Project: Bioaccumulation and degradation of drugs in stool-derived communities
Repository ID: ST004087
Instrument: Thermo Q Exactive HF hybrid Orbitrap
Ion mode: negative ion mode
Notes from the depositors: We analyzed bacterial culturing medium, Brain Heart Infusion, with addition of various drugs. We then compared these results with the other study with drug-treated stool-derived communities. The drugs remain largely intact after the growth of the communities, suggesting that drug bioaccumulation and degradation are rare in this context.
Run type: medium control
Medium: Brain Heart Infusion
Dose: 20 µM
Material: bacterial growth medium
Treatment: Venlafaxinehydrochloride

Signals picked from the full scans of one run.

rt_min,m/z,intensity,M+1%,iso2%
2.57,185.056,9.2e5,-,-
2.57,347.047,8.7e5,-,-
2.57,173.056,8.5e5,-,-
2.57,356.147,7.9e5,-,-
2.57,170.045,7.8e5,-,-
2.57,201.051,7.1e5,-,-
2.57,332.183,7.0e5,-,-
2.57,132.029,7.0e5,-,-
2.57,399.144,6.1e5,-,-
2.57,499.205,5.9e5,24,-
2.57,329.109,5.7e5,-,-
2.57,316.188,5.4e5,-,-
2.57,128.442,4.9e5,-,-
2.57,358.199,4.7e5,-,-
2.57,242.078,4.4e5,-,-
2.57,127.629,4.3e5,-,-
2.57,114.055,4.3e5,-,-
2.57,369.214,4.1e5,-,-
2.57,326.109,3.9e5,-,-
2.57,284.045,3.9e5,-,-
2.57,512.273,3.4e5,-,-
2.57,569.258,3.3e5,-,-
2.57,626.317,3.0e5,-,-
2.57,327.131,3.0e5,-,-
2.57,379.172,2.9e5,-,-
2.57,400.220,2.6e5,-,-
2.57,314.172,2.6e5,-,-
2.57,341.183,2.4e5,-,-
2.57,95.013,2.1e5,-,-
2.58,144.030,1.1e6,-,-
2.58,346.162,1.1e6,-,-
2.58,131.034,9.4e5,-,-
2.58,216.051,9.1e5,-,-
2.58,217.030,8.7e5,-,-
2.58,371.267,6.2e5,-,-
2.58,126.019,5.1e5,-,-
2.58,204.051,5.1e5,-,-
2.58,431.168,4.9e5,-,-
2.58,218.067,4.9e5,-,-
2.58,202.108,4.5e5,-,-
2.58,61.987,4.3e5,-,-
2.58,117.928,3.4e5,-,-
2.58,357.214,3.0e5,-,-
2.58,416.131,2.8e5,-,-
2.58,393.188,2.3e5,-,-
2.58,125.024,2.0e5,-,-
2.59,175.024,1.4e6,-,-
2.59,128.059,1.3e6,-,-
2.59,115.003,1.2e6,-,-
2.59,293.115,1.1e6,-,-
2.59,328.115,1.0e6,-,-
2.59,354.131,5.8e5,-,-
2.59,190.280,3.8e5,-,-
2.59,470.189,3.7e5,-,-
2.59,218.013,2.6e5,-,-
2.59,222.077,2.4e5,-,-
2.59,352.151,2.2e5,-,-
2.59,72.992,1.9e5,-,-
2.59,218.116,1.8e5,-,-
2.59,413.204,1.8e5,-,-
2.59,99.008,1.6e5,-,-
2.59,682.379,1.4e6,43,-
2.59,85.028,1.3e6,-,-
2.59,440.252,1.2e6,23,-
2.59,129.019,1.1e6,-,-
2.59,186.041,1.1e6,-,-
2.59,344.183,1.0e6,-,-
2.59,112.011,8.2e5,-,-
2.59,583.310,7.9e5,-,-
2.59,117.018,6.3e5,-,-
2.59,213.001,4.7e5,-,-
2.59,405.029,4.1e5,-,-
2.59,191.763,3.5e5,-,-
2.59,154.998,2.2e5,-,-
2.60,666.347,1.2e6,38,-
2.60,301.152,1.0e6,-,-
2.60,205.065,9.1e5,-,-
2.60,121.029,4.2e5,-,-
2.60,335.146,3.8e5,-,-
2.60,275.089,3.5e5,-,-
2.60,439.220,3.4e5,-,-
2.60,264.110,3.3e5,-,-
2.60,273.942,1.7e5,-,-
2.61,188.092,1.2e6,-,-
2.61,640.332,9.7e5,-,-
2.61,353.156,6.8e5,-,-
2.61,228.062,6.2e5,-,-
2.61,774.333,5.4e5,-,-
2.61,292.131,4.9e5,-,-
2.61,704.309,4.7e5,-,-
2.61,132.066,4.1e5,-,-
2.61,343.199,2.3e5,-,-
2.61,327.118,1.9e5,-,-
2.61,447.192,1.1e6,30,-
2.61,576.234,7.9e5,-,-
2.61,286.104,4.4e5,-,-
2.61,159.040,4.2e5,-,-
2.61,104.034,3.5e5,-,-
2.61,129.102,3.1e5,-,-
2.61,75.008,2.6e5,-,-
2.61,452.252,2.2e5,-,-
2.61,233.078,1.9e5,-,-
2.61,473.153,1.5e5,-,-
2.62,431.142,1.2e6,-,-
2.62,351.105,7.7e5,-,-
2.62,475.205,6.7e5,-,-
2.62,261.073,5.1e5,-,-
2.62,329.061,4.6e5,-,-
2.62,153.066,3.4e5,-,-
2.62,333.974,2.7e5,-,-
2.62,64.783,2.6e5,-,-
2.62,373.123,2.4e5,-,-
2.62,141.066,2.1e5,-,-
2.62,385.257,1.9e5,-,-
2.62,60.765,1.8e5,-,-
2.63,433.194,4.6e5,-,-
2.63,64.782,2.7e5,-,-
2.63,407.167,2.6e5,-,-
2.63,274.131,2.1e5,-,-
2.63,312.120,2.0e5,-,-
2.63,365.156,1.7e5,-,-
2.63,171.077,1.6e5,-,-
2.63,359.055,1.4e5,-,-
2.63,854.428,4.5e5,-,-
2.63,576.271,2.8e5,-,-
2.63,146.938,2.0e5,-,-
2.63,124.039,1.9e5,-,-
2.64,331.113,7.0e5,-,-
2.64,275.071,6.1e5,-,-
2.64,435.246,4.7e5,-,-
2.64,277.123,2.4e5,-,-
2.64,406.183,1.7e5,-,-
2.65,355.199,7.3e5,-,-
2.65,395.131,7.2e5,-,-
2.65,242.126,5.1e5,-,-
2.65,439.194,3.4e5,-,-
2.65,353.048,3.1e5,-,-
2.65,371.194,1.6e5,-,-
2.66,281.114,1.1e6,-,-
2.66,436.157,1.0e6,-,-
2.66,315.093,1.0e6,-,-
2.66,209.066,9.8e5,-,-
2.66,144.029,5.5e5,-,-
2.66,171.040,4.7e5,-,-
2.66,349.162,4.6e5,-,-
2.66,163.024,4.4e5,-,-
2.66,367.106,4.2e5,-,-
2.66,310.097,3.1e5,-,-
2.66,274.105,3.0e5,-,-
2.66,202.072,3.0e5,-,-
2.66,202.035,2.8e5,-,-
2.66,247.043,2.3e5,-,-
2.66,472.242,2.1e5,-,-
2.66,372.139,2.1e5,-,-
2.66,251.077,1.9e5,-,-
2.66,229.047,1.4e6,-,-
2.66,156.066,1.4e6,-,-
2.66,438.210,1.4e6,-,-
2.66,348.124,1.4e6,-,-
2.66,424.194,1.4e6,-,-
2.66,278.125,1.3e6,13,-
2.66,227.103,1.3e6,-,-
2.66,177.040,1.2e6,-,-
2.66,278.981,1.1e6,-,-
2.66,387.061,1.1e6,-,-
2.66,265.094,1.0e6,-,-
2.66,131.034,8.1e5,-,-
2.66,354.141,8.1e5,-,-
2.66,329.183,7.3e5,-,-
2.66,130.061,7.3e5,-,-
2.66,424.032,7.2e5,-,-
2.66,458.189,6.7e5,-,-
2.66,134.017,6.4e5,-,-
2.66,332.183,6.3e5,-,-
2.66,454.204,6.3e5,-,-
2.66,383.167,6.2e5,-,-
2.66,358.125,5.3e5,-,-
2.66,314.100,4.8e5,-,-
2.66,443.215,4.8e5,-,-
2.66,89.779,4.1e5,-,-
2.66,179.730,3.8e5,-,-
2.66,218.103,3.6e5,-,-
2.66,357.251,3.6e5,-,-
2.66,89.781,3.3e5,-,-
2.66,275.089,3.1e5,-,-
2.66,473.225,2.5e5,-,-
2.66,219.051,2.5e5,-,-
2.66,415.139,2.5e5,-,-
2.66,321.076,2.0e5,-,-
2.66,276.073,2.0e5,-,-
2.66,170.045,1.7e5,-,-
2.66,312.022,1.7e5,-,-
2.66,393.152,1.6e5,-,-
2.66,73.028,1.3e5,-,-
2.67,316.115,1.4e6,-,-
2.67,626.298,1.2e6,38,-
2.67,279.099,1.2e6,-,-
2.67,525.232,1.0e6,-,-
2.67,410.130,9.5e5,-,-
2.67,330.076,9.1e5,-,-
2.67,196.072,8.0e5,-,-
2.67,262.087,7.7e5,-,-
2.67,130.050,6.8e5,-,-
2.67,284.136,6.5e5,-,-
2.67,446.142,6.4e5,-,-
2.67,187.941,6.0e5,-,-
2.67,522.231,5.7e5,-,-
2.67,131.045,4.9e5,-,-
2.67,375.189,4.8e5,-,-
2.67,163.061,4.7e5,-,-
2.67,338.136,4.7e5,-,-
2.67,417.200,4.3e5,-,-
2.67,484.215,4.2e5,-,-
2.67,410.178,4.2e5,-,-
2.67,284.045,4.2e5,-,-
2.67,440.080,4.1e5,-,-
2.67,431.215,4.0e5,-,-
2.67,245.045,3.8e5,-,-
2.67,178.384,3.7e5,-,-
2.67,243.018,3.4e5,-,-
2.67,261.979,3.1e5,-,-
2.67,445.231,2.8e5,-,-
2.67,245.078,2.8e5,-,-
2.67,486.257,2.6e5,-,-
2.67,401.204,2.6e5,-,-
2.67,269.051,2.6e5,-,-
2.67,245.187,2.4e5,-,-
2.67,456.247,2.2e5,-,-
2.67,351.087,2.1e5,-,-
2.67,117.074,2.0e5,-,-
2.67,272.089,1.8e5,-,-
2.67,490.252,1.7e5,-,-
2.67,104.939,1.5e5,-,-
2.67,429.163,1.4e5,-,-
2.68,345.104,1.1e6,19,-
2.68,504.148,1.0e6,-,-
2.68,560.240,7.9e5,28,-
2.68,155.046,6.6e5,-,-
2.68,470.152,6.4e5,-,-
2.68,205.035,5.4e5,-,-
2.68,371.266,5.2e5,-,-
2.68,298.070,4.7e5,-,-
2.68,573.268,3.3e5,59,-
2.68,498.232,2.9e5,-,-
2.68,183.974,2.8e5,-,-
2.68,272.078,2.8e5,-,-
2.68,200.056,2.6e5,-,-
2.68,215.032,2.6e5,-,-
2.68,306.113,2.2e5,-,-
2.68,398.204,1.9e5,-,-
2.68,225.007,1.9e5,-,-
2.68,111.030,1.7e5,-,-
2.68,90.987,1.5e5,-,-
2.68,544.263,7.4e5,-,-
2.68,191.055,7.0e5,-,-
2.68,289.141,3.2e5,-,-
2.68,234.062,3.1e5,-,-
2.68,262.057,2.7e5,-,-
2.68,261.088,2.1e5,-,-
2.68,260.089,1.8e5,-,-
2.68,502.252,1.5e5,-,-
2.69,263.071,1.2e6,14,-
2.69,495.258,3.6e5,-,-
2.69,202.997,2.8e5,-,-
2.69,269.137,2.3e5,-,-
2.69,357.142,2.2e5,-,-
2.69,344.055,1.8e5,-,-
2.70,421.183,1.4e6,16,-
2.70,315.168,1.1e6,-,-
2.70,526.216,9.1e5,21,-
2.70,173.056,1.6e5,-,-
2.70,484.242,1.5e6,23,-
2.70,435.188,1.3e6,21,-
2.70,226.039,1.2e6,-,-
2.70,298.114,9.5e5,-,-
2.70,267.099,7.4e5,20,-
2.70,259.091,6.8e5,-,-
2.70,186.038,5.9e5,-,-
2.70,317.135,4.5e5,-,-
2.70,210.991,3.3e5,-,-
2.70,276.102,3.3e5,-,-
2.70,232.932,3.1e5,-,-
2.70,458.226,3.1e5,-,-
2.70,61.279,3.1e5,-,-
2.70,396.054,3.0e5,-,-
2.70,61.278,2.9e5,-,-
2.70,201.099,2.9e5,-,-
2.70,206.067,2.9e5,-,-
2.70,131.090,2.6e5,-,-
2.70,380.146,2.4e5,-,-
2.70,246.111,2.4e5,-,-
2.70,359.157,2.3e5,-,-
2.70,300.084,1.8e5,-,-
2.70,124.040,1.7e5,-,-
2.70,342.120,1.5e5,-,-
2.70,378.134,1.4e5,-,-
2.71,256.130,1.5e6,-,-
2.71,628.311,1.3e6,32,-
2.71,309.109,1.2e6,17,-
2.71,182.057,1.1e6,-,-
2.71,72.008,1.0e6,-,-
2.71,753.380,9.2e5,30,-
2.71,171.077,8.8e5,-,-
2.71,476.152,7.2e5,-,-
2.71,331.162,6.7e5,-,-
2.71,379.173,6.4e5,-,-
2.71,140.966,5.5e5,-,-
2.71,119.047,5.4e5,-,-
2.71,663.300,4.5e5,-,-
2.71,313.152,3.5e5,-,-
2.71,389.205,3.2e5,-,-
2.71,266.078,3.0e5,-,-
2.71,459.210,2.8e5,-,-
2.71,385.257,2.7e5,-,-
2.71,275.125,2.7e5,-,-
2.71,271.057,2.6e5,-,-
2.71,644.326,2.3e5,-,-
2.71,185.006,2.3e5,-,-
2.71,258.979,2.2e5,-,-
2.71,359.108,2.2e5,-,-
2.71,207.051,2.1e5,-,-
2.71,260.114,2.0e5,-,-
2.71,273.073,1.8e5,-,-
2.71,98.938,1.7e5,-,-
2.71,513.268,1.5e5,-,-
2.71,415.147,1.4e5,-,-
2.71,382.162,1.4e5,-,-
2.71,391.136,1.3e5,-,-
2.72,613.267,1.4e6,29,-
2.72,369.043,1.1e6,-,-
2.72,295.094,1.1e6,-,-
2.72,294.110,2.6e5,-,-
2.72,542.163,2.1e5,-,-
2.72,357.178,2.0e5,-,-
2.72,335.146,1.8e5,-,-
2.73,811.422,9.4e5,29,-
2.73,288.120,7.0e5,-,-
2.73,569.294,3.8e5,-,-
2.73,607.215,3.5e5,-,-
2.73,866.390,3.4e5,-,-
2.73,660.312,3.3e5,-,-
2.73,115.087,3.0e5,-,-
2.73,366.131,2.7e5,-,-
2.73,494.200,1.4e5,-,-
2.73,334.108,1.3e5,-,-
2.73,489.203,1.0e6,17,-
2.73,385.137,5.8e5,-,-
2.73,163.024,5.7e5,-,-
2.73,330.094,3.2e5,-,-
2.73,263.107,3.2e5,-,-
2.73,470.189,2.1e5,-,-
2.73,321.049,2.1e5,-,-
2.73,132.066,1.8e5,-,-
2.73,448.242,1.5e5,-,-
2.73,557.222,1.5e5,-,-
2.73,530.247,1.4e5,-,-
2.74,543.279,1.3e6,23,-
2.74,422.178,6.1e5,-,-
2.74,371.121,6.0e5,-,-
2.74,241.131,4.4e5,-,-
2.74,456.210,3.8e5,-,-
2.74,188.056,3.6e5,-,-
2.74,336.121,3.6e5,-,-
2.74,292.140,3.4e5,-,-
2.74,478.191,3.4e5,-,-
2.74,476.215,3.3e5,-,-
2.74,514.252,3.0e5,-,-
2.74,470.226,2.1e5,-,-
2.74,420.199,2.0e5,-,-
2.74,355.163,1.8e5,-,-
2.74,261.073,1.8e5,-,-
2.74,295.006,1.7e5,-,-
2.74,204.088,1.6e5,-,-
2.74,440.189,1.6e5,-,-
2.74,262.087,1.5e5,-,-
2.74,165.080,1.4e5,-,-
2.74,460.168,1.3e5,-,-
2.75,413.070,1.3e6,-,-
2.75,308.125,6.9e5,-,-
2.75,317.098,5.5e5,-,-
2.75,374.119,4.1e5,-,-
2.75,296.102,3.1e5,-,-
2.75,361.172,2.7e5,-,-
2.75,445.194,2.5e5,-,-
2.75,216.099,2.4e5,-,-
2.75,352.064,2.4e5,-,-
2.75,410.106,2.0e5,-,-
2.75,213.088,1.6e5,-,-
2.75,422.070,1.3e5,-,-
2.75,560.258,6.3e5,17,-
2.75,357.251,4.5e5,-,-
2.75,261.099,2.7e5,-,-
2.75,541.263,2.3e5,-,-
2.75,324.120,2.2e5,-,-
2.75,566.751,2.2e5,61,-
2.75,197.012,2.0e5,-,-
2.75,351.141,1.8e5,-,-
2.75,314.136,1.4e5,-,-
2.76,210.088,1.2e6,10,-
2.76,209.066,1.1e6,-,-
